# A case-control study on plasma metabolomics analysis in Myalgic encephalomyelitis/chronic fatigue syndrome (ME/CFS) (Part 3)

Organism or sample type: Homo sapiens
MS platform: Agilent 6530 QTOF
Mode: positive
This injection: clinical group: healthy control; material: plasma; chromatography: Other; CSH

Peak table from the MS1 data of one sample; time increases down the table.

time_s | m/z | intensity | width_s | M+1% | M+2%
345 | 815.618 | 2.6e3 | 9 | - | -
345 | 982.457 | 2.6e3 | 8 | - | -
346 | 1288.410 | 8.1e3 | 6 | 86 | -
346 | 464.373 | 3.1e3 | 4 | - | -
346 | 971.417 | 2.5e3 | 4 | - | -
346 | 984.459 | 2.3e3 | 10 | 79 | -
346 | 1290.410 | 9.3e3 | 5 | 49 | 31
346 | 153.137 | 3.6e3 | 10 | - | -
346 | 533.907 | 3.6e3 | 12 | - | -
346 | 969.424 | 3.1e3 | 5 | - | -
347 | 911.466 | 8.0e3 | 5 | 62 | 90
347 | 798.622 | 5.5e3 | 2 | - | -
347 | 685.552 | 5.3e3 | 4 | 53 | -
347 | 759.598 | 3.9e3 | 4 | - | -
347 | 776.615 | 3.8e3 | 4 | - | -
347 | 663.489 | 3.4e3 | 4 | - | -
347 | 700.574 | 3.1e3 | 6 | - | -
347 | 658.540 | 1.0e4 | 6 | 51 | 27
347 | 742.627 | 6.4e3 | 5 | 42 | -
347 | 236.167 | 5.9e3 | 10 | - | -
347 | 413.267 | 5.6e3 | 16 | - | -
347 | 824.620 | 4.2e3 | 3 | - | -
347 | 664.581 | 4.0e3 | 6 | - | -
347 | 239.146 | 3.5e3 | 4 | - | -
347 | 219.203 | 2.7e3 | 8 | - | -
347 | 830.650 | 2.7e3 | 7 | - | -
347 | 469.425 | 2.5e3 | 4 | - | -
347 | 1048.554 | 2.4e3 | 7 | - | -
348 | 692.619 | 9.1e3 | 5 | 59 | -
348 | 228.208 | 8.5e3 | 11 | - | -
348 | 678.601 | 7.7e3 | 5 | - | -
348 | 695.143 | 4.6e3 | 25 | - | -
348 | 650.573 | 3.2e3 | 5 | - | -
348 | 440.220 | 2.9e3 | 4 | - | -
348 | 684.558 | 2.4e3 | 5 | - | -
348 | 635.534 | 6.5e3 | 4 | - | -
348 | 255.235 | 5.5e3 | 25 | - | -
348 | 242.225 | 4.1e3 | 3 | - | -
348 | 650.564 | 3.4e3 | 5 | - | -
348 | 166.103 | 2.9e3 | 8 | - | -
